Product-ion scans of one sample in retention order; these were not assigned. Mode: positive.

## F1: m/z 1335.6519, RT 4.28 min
data <- data.frame(masses = c(237.089, 337.177, 513.246, 525.247, 585.266, 613.299, 625.299, 673.320, 674.322, 685.320, 686.322),
  heights = c(2, 2, 3, 7, 4, 5, 10, 54, 4, 100, 4))

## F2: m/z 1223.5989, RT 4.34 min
data <- data.frame(masses = c(573.268, 574.272, 673.319, 1223.597),
  heights = c(100, 2, 12, 20))

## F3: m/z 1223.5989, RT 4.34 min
data <- data.frame(masses = c(83.049, 237.146, 291.123, 473.215, 513.246, 573.268, 573.384, 574.271, 613.298, 673.319),
  heights = c(12, 44, 25, 18, 2, 100, 2, 5, 3, 18))

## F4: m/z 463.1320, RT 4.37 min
data <- data.frame(masses = c(73.046, 149.045, 207.032, 223.063, 224.064, 266.999, 281.051, 282.051, 297.083, 341.018, 355.070),
  heights = c(14, 16, 23, 72, 2, 13, 100, 4, 4, 6, 22))

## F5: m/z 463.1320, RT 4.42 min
data <- data.frame(masses = c(73.047, 149.045, 207.032, 223.063, 224.065, 266.999, 281.051, 282.051, 297.082, 341.018, 355.070),
  heights = c(14, 16, 23, 68, 2, 13, 100, 4, 5, 6, 20))

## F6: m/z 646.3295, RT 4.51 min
data <- data.frame(masses = c(147.080, 171.080, 231.101, 232.104, 253.083, 254.086, 341.136, 342.138, 397.198, 398.202, 442.189, 468.243, 485.250, 486.254, 498.254, 546.275, 586.306, 646.328),
  heights = c(11, 12, 12, 10, 18, 16, 54, 54, 12, 19, 16, 27, 25, 100, 14, 17, 95, 50))

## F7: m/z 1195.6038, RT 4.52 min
data <- data.frame(masses = c(573.266, 574.270, 645.325, 645.447, 646.326, 1195.601),
  heights = c(57, 2, 100, 3, 5, 24))

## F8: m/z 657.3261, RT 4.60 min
data <- data.frame(masses = c(83.049, 99.045, 181.060, 225.089, 231.100, 253.083, 313.135, 353.135, 397.197, 402.238, 409.199, 453.190, 479.239, 497.165, 497.252, 557.272, 597.300, 657.325),
  heights = c(7, 5, 7, 5, 14, 11, 5, 92, 20, 6, 5, 13, 14, 5, 100, 9, 34, 33))

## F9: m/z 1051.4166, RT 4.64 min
data <- data.frame(masses = c(55.054, 83.049, 245.103, 279.125, 291.123, 377.162, 401.158, 435.170, 479.165, 545.200, 715.293, 735.259, 737.275, 738.283, 761.299, 835.317, 951.361, 1051.414),
  heights = c(10, 100, 11, 10, 43, 6, 24, 9, 8, 11, 22, 7, 36, 6, 6, 31, 6, 61))

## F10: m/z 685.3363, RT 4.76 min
data <- data.frame(masses = c(297.183, 341.172, 385.161),
  heights = c(10, 100, 20))

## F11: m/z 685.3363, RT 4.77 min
data <- data.frame(masses = c(341.171, 385.162, 386.164, 641.344, 685.333),
  heights = c(10, 82, 4, 6, 100))

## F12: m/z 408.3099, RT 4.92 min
data <- data.frame(masses = c(67.003, 81.018, 94.025, 150.088, 164.104, 178.118, 186.221, 187.223, 192.131, 206.150, 220.163, 221.174, 250.176, 266.174, 362.301, 367.147, 406.291, 408.304),
  heights = c(6, 71, 11, 21, 13, 6, 50, 7, 6, 24, 9, 100, 97, 22, 29, 14, 24, 8))

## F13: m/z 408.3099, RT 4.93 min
data <- data.frame(masses = c(79.053, 81.018, 94.026, 108.041, 122.056, 129.054, 137.079, 150.086, 164.102, 178.118, 186.220, 187.224, 192.133, 220.130, 221.174, 250.176, 251.045, 266.171),
  heights = c(8, 100, 48, 12, 11, 7, 6, 11, 13, 10, 25, 33, 7, 8, 26, 75, 6, 14))

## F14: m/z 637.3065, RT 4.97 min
data <- data.frame(masses = c(57.070, 60.044, 67.934, 325.234, 337.023, 469.111, 487.313, 507.289, 525.179, 581.243, 582.249, 587.400, 601.380, 637.306),
  heights = c(2, 3, 3, 3, 9, 3, 3, 2, 14, 100, 2, 2, 3, 90))

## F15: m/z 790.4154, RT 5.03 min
data <- data.frame(masses = c(86.096, 96.088, 124.998, 140.067, 177.124, 184.073, 184.123, 185.075, 186.078, 442.183, 442.292, 443.185, 790.413),
  heights = c(4, 2, 2, 2, 3, 63, 2, 6, 4, 100, 3, 3, 37))

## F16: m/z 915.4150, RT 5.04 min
data <- data.frame(masses = c(367.153, 385.162, 429.152, 429.253, 430.154, 465.261, 483.271, 527.261, 871.423, 915.414),
  heights = c(5, 17, 100, 2, 4, 32, 15, 43, 7, 83))

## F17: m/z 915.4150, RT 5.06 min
data <- data.frame(masses = c(367.148, 385.162, 429.152, 429.255, 430.157, 465.261, 466.264, 483.270, 527.261, 528.266, 871.422, 915.414),
  heights = c(3, 27, 100, 3, 5, 37, 3, 14, 43, 2, 9, 94))

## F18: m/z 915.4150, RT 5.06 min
data <- data.frame(masses = c(321.145, 339.154, 341.172, 367.151, 385.163, 385.262, 386.164, 429.152, 465.260, 483.273, 483.378, 484.276, 527.262),
  heights = c(2, 3, 2, 6, 100, 3, 5, 28, 25, 81, 2, 6, 11))

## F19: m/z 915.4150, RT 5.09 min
data <- data.frame(masses = c(321.145, 341.172, 367.152, 385.162, 385.259, 386.166, 429.151, 430.152, 465.261, 483.271, 483.347, 483.385, 484.275, 527.262),
  heights = c(3, 5, 11, 100, 2, 4, 33, 3, 24, 92, 3, 2, 6, 10))

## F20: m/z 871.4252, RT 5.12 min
data <- data.frame(masses = c(341.172, 385.162, 386.165, 465.260, 483.272, 527.261, 528.265, 827.432, 871.423),
  heights = c(11, 100, 3, 24, 15, 43, 2, 3, 50))

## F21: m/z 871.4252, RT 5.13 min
data <- data.frame(masses = c(297.182, 321.145, 339.156, 341.172, 341.260, 385.162, 465.261, 483.272, 484.274, 527.260),
  heights = c(5, 3, 2, 76, 2, 36, 23, 100, 3, 13))

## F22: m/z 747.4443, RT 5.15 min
data <- data.frame(masses = c(155.085, 195.116, 197.132, 240.138, 241.085, 241.122, 251.105, 255.137, 257.153, 258.112, 268.132, 283.132, 283.216, 300.159, 315.158, 325.236, 328.153, 360.181),
  heights = c(7, 4, 14, 7, 6, 14, 5, 12, 4, 4, 8, 100, 3, 29, 4, 11, 9, 4))

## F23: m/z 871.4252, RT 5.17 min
data <- data.frame(masses = c(102.089, 297.181, 339.155, 341.172, 341.241, 385.161, 437.266, 465.205, 465.261, 466.264, 483.272, 483.377, 527.261, 528.268, 645.376, 683.446, 689.366),
  heights = c(2, 6, 2, 83, 3, 30, 2, 2, 19, 2, 100, 2, 9, 3, 2, 3, 2))

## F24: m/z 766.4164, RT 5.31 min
data <- data.frame(masses = c(325.238, 365.228, 381.166, 400.182, 442.183, 443.171, 766.414),
  heights = c(4, 2, 3, 2, 100, 17, 37))

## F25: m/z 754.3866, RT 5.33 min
data <- data.frame(masses = c(223.205, 269.211, 325.237, 326.240, 365.230, 366.232, 367.151, 368.155, 385.161, 429.153, 429.255, 430.156, 430.258, 431.158, 710.392, 754.385),
  heights = c(3, 3, 11, 7, 17, 16, 44, 39, 5, 100, 3, 99, 3, 6, 7, 44))

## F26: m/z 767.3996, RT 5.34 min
data <- data.frame(masses = c(321.145, 325.236, 365.229, 381.167, 442.182, 443.168, 444.172, 767.399),
  heights = c(7, 4, 12, 32, 4, 100, 4, 27))

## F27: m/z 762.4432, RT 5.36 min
data <- data.frame(masses = c(237.126, 269.153, 271.167, 283.134, 285.148, 285.230, 286.151, 297.148, 315.159, 325.237, 403.175, 762.441),
  heights = c(4, 6, 2, 2, 100, 3, 5, 3, 28, 18, 13, 5))

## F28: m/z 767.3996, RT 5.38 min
data <- data.frame(masses = c(321.146, 325.237, 365.229, 381.167, 443.168, 444.170, 767.398),
  heights = c(7, 5, 12, 34, 100, 4, 26))

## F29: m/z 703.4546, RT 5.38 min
data <- data.frame(masses = c(183.116, 197.132, 211.148, 213.162, 225.126, 231.101, 239.143, 240.144, 241.158, 267.137, 270.149, 271.169, 284.164, 295.130, 299.163, 312.159, 325.236, 344.184),
  heights = c(9, 16, 18, 9, 43, 20, 100, 8, 19, 27, 16, 7, 37, 7, 18, 20, 10, 16))

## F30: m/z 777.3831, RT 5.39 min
data <- data.frame(masses = c(385.162, 733.393, 733.526, 734.396, 777.382),
  heights = c(14, 100, 3, 7, 48))

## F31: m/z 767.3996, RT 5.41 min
data <- data.frame(masses = c(83.085, 124.122, 138.133, 186.221, 195.002, 321.144, 325.238, 353.172, 365.229, 381.166, 399.181, 400.182, 428.165, 429.173, 442.182, 443.169, 444.170, 767.399),
  heights = c(2, 2, 2, 4, 2, 4, 5, 2, 17, 42, 4, 2, 10, 3, 6, 100, 7, 32))

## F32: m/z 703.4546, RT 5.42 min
data <- data.frame(masses = c(197.096, 197.133, 211.146, 225.126, 227.143, 231.101, 239.142, 241.158, 266.996, 267.138, 270.148, 271.170, 284.165, 299.162, 312.159, 325.237, 344.185, 355.068),
  heights = c(6, 9, 19, 25, 6, 24, 100, 21, 6, 27, 14, 9, 39, 31, 24, 16, 7, 10))

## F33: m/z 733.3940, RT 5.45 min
data <- data.frame(masses = c(46.065, 184.071, 244.212, 314.174, 344.183, 345.186, 346.196, 355.064, 372.096, 373.124, 373.163, 385.162, 386.272, 491.064, 574.492, 680.441, 728.698, 733.391),
  heights = c(13, 5, 1, 2, 2, 3, 2, 1, 2, 1, 2, 6, 2, 1, 3, 2, 1, 100))

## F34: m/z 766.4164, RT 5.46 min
data <- data.frame(masses = c(398.196, 428.168, 428.246, 429.174, 442.184, 443.171, 766.413),
  heights = c(3, 100, 3, 2, 23, 2, 51))

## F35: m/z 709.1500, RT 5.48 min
data <- data.frame(masses = c(384.179, 385.182, 709.148),
  heights = c(100, 71, 10))

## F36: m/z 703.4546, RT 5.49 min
data <- data.frame(masses = c(73.046, 197.133, 207.032, 225.127, 231.101, 239.143, 241.158, 266.999, 267.138, 269.152, 281.050, 284.164, 299.163, 312.158, 325.237, 341.016, 344.184, 355.069),
  heights = c(10, 18, 6, 36, 14, 100, 21, 10, 27, 8, 17, 36, 20, 16, 20, 8, 10, 11))

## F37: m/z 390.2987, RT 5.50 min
data <- data.frame(masses = c(92.057, 159.014, 181.063, 183.111, 252.177, 252.265, 309.971),
  heights = c(41, 22, 75, 67, 100, 4, 11))

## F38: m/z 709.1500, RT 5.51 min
data <- data.frame(masses = c(384.178, 385.181, 709.148),
  heights = c(100, 31, 61))

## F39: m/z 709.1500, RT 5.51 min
data <- data.frame(masses = c(384.178, 385.181, 709.147),
  heights = c(100, 71, 3))

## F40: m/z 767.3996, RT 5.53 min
data <- data.frame(masses = c(399.177, 663.388, 723.409, 724.410, 767.398),
  heights = c(14, 2, 100, 9, 44))

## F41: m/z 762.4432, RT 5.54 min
data <- data.frame(masses = c(285.149, 325.238, 325.329, 326.240, 375.180, 403.175, 745.415, 762.445),
  heights = c(2, 100, 3, 2, 2, 3, 11, 25))

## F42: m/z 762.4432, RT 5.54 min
data <- data.frame(masses = c(109.101, 123.117, 195.118, 197.133, 205.195, 223.205, 237.127, 239.143, 265.123, 269.152, 269.212, 283.132, 285.148, 297.150, 315.158, 325.238, 325.326, 326.240),
  heights = c(3, 3, 4, 10, 7, 6, 10, 4, 5, 3, 20, 7, 31, 12, 3, 100, 3, 4))

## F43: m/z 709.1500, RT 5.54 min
data <- data.frame(masses = c(384.179, 709.148),
  heights = c(17, 100))

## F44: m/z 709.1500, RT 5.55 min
data <- data.frame(masses = c(384.179, 385.181, 597.482, 709.149),
  heights = c(34, 12, 2, 100))

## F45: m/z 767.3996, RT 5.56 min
data <- data.frame(masses = c(295.167, 325.237, 339.156, 355.188, 399.177, 400.180, 663.386, 723.407),
  heights = c(4, 7, 11, 3, 100, 4, 8, 25))

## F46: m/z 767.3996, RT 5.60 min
data <- data.frame(masses = c(83.085, 295.168, 325.236, 339.157, 355.189, 399.178, 399.250, 400.182, 429.152, 443.167, 663.386, 723.408, 724.409),
  heights = c(3, 4, 5, 10, 3, 100, 3, 5, 2, 3, 7, 21, 2))

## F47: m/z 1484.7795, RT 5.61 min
data <- data.frame(masses = c(385.162, 386.164, 709.392, 710.396, 710.526, 711.401, 753.382, 753.519, 754.386, 754.520, 755.387),
  heights = c(13, 5, 90, 88, 3, 3, 100, 3, 98, 4, 4))

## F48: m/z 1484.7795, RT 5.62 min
data <- data.frame(masses = c(385.162, 386.166, 709.393, 710.396, 710.526, 711.399, 753.382, 753.515, 754.386, 754.520, 755.387),
  heights = c(15, 6, 93, 85, 3, 3, 100, 3, 97, 4, 3))

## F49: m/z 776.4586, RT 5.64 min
data <- data.frame(masses = c(46.065, 197.133, 251.201, 269.209, 283.133, 285.150, 325.238, 326.241),
  heights = c(100, 2, 2, 3, 31, 5, 23, 3))

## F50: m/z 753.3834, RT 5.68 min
data <- data.frame(masses = c(385.162, 709.393, 709.526, 710.401, 753.382),
  heights = c(21, 100, 3, 8, 35))

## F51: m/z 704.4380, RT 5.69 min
data <- data.frame(masses = c(239.142, 267.138, 271.133, 271.169, 285.148, 299.163, 313.143, 313.207, 313.232, 314.146, 325.238, 345.169, 345.239, 345.263, 346.172, 355.068, 429.086, 704.440),
  heights = c(9, 5, 2, 5, 6, 4, 69, 2, 2, 3, 25, 100, 3, 3, 3, 3, 3, 3))

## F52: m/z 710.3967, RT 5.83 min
data <- data.frame(masses = c(81.069, 121.102, 205.194, 223.207, 269.211, 270.213, 297.183, 298.186, 325.239, 326.241, 341.173, 342.177, 385.163, 386.168, 666.408, 666.537, 667.411, 710.399),
  heights = c(3, 2, 3, 2, 6, 3, 21, 14, 18, 13, 60, 51, 8, 3, 100, 3, 4, 7))

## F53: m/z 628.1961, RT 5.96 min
data <- data.frame(masses = c(73.046, 147.065, 149.045, 207.032, 223.063, 265.020, 266.999, 267.999, 281.052, 324.986, 341.019, 355.071),
  heights = c(100, 8, 4, 28, 23, 2, 68, 3, 44, 3, 18, 27))

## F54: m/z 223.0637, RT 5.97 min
data <- data.frame(masses = c(45.015, 71.032, 73.046, 75.026, 118.997, 119.034, 132.920, 133.013, 148.957, 160.953, 162.968, 164.987, 174.967, 175.978, 189.022, 191.002, 192.004, 207.034),
  heights = c(16, 7, 57, 6, 24, 6, 4, 13, 9, 15, 18, 8, 6, 12, 15, 100, 5, 8))

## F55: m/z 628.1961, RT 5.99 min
data <- data.frame(masses = c(73.046, 149.044, 223.063, 266.999, 281.051, 297.082, 341.017, 355.070, 355.160, 356.069, 371.100, 371.195, 372.102, 429.087, 445.119),
  heights = c(7, 2, 30, 7, 16, 12, 14, 100, 3, 6, 68, 2, 5, 21, 11))

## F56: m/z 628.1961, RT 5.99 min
data <- data.frame(masses = c(45.014, 73.046, 73.088, 74.046, 147.065, 149.044, 207.032, 223.063, 224.062, 265.018, 266.999, 267.081, 268.000, 281.051, 282.051, 324.985, 341.017, 355.069),
  heights = c(3, 100, 3, 3, 13, 5, 33, 27, 2, 3, 79, 2, 4, 57, 3, 3, 25, 31))

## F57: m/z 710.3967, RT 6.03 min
data <- data.frame(masses = c(189.015, 204.038, 205.043, 248.029, 248.108, 249.034, 250.041, 325.239, 326.241, 341.174, 347.220, 348.222, 385.162, 386.165, 514.251, 572.260, 573.263, 710.396),
  heights = c(10, 13, 10, 100, 4, 47, 8, 5, 9, 4, 6, 6, 21, 29, 5, 12, 38, 10))

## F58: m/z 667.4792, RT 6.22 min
data <- data.frame(masses = c(101.070, 186.223, 224.874, 251.202, 269.214, 269.818, 325.208, 325.235, 367.212, 386.841, 389.131, 390.141, 593.442, 604.490, 621.406, 632.496, 650.420, 667.478),
  heights = c(5, 9, 1, 1, 6, 3, 6, 13, 4, 1, 3, 2, 7, 1, 2, 2, 1, 100))

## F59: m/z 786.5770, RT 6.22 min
data <- data.frame(masses = c(60.044, 60.083, 101.070, 102.091, 184.070, 185.074, 371.823, 599.342, 658.482, 682.452, 740.519),
  heights = c(82, 3, 4, 100, 3, 6, 2, 3, 2, 6, 4))

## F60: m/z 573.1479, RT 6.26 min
data <- data.frame(masses = c(147.062, 149.060, 209.027, 238.079, 284.045, 285.734, 469.317, 469.388, 469.410, 473.755, 527.352, 573.147),
  heights = c(7, 21, 21, 10, 39, 8, 68, 6, 6, 11, 15, 100))

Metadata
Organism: Thapsia garganica
Preparation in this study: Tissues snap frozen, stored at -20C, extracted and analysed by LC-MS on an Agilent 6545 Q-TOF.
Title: Thapsia Chemical Defense
MassIVE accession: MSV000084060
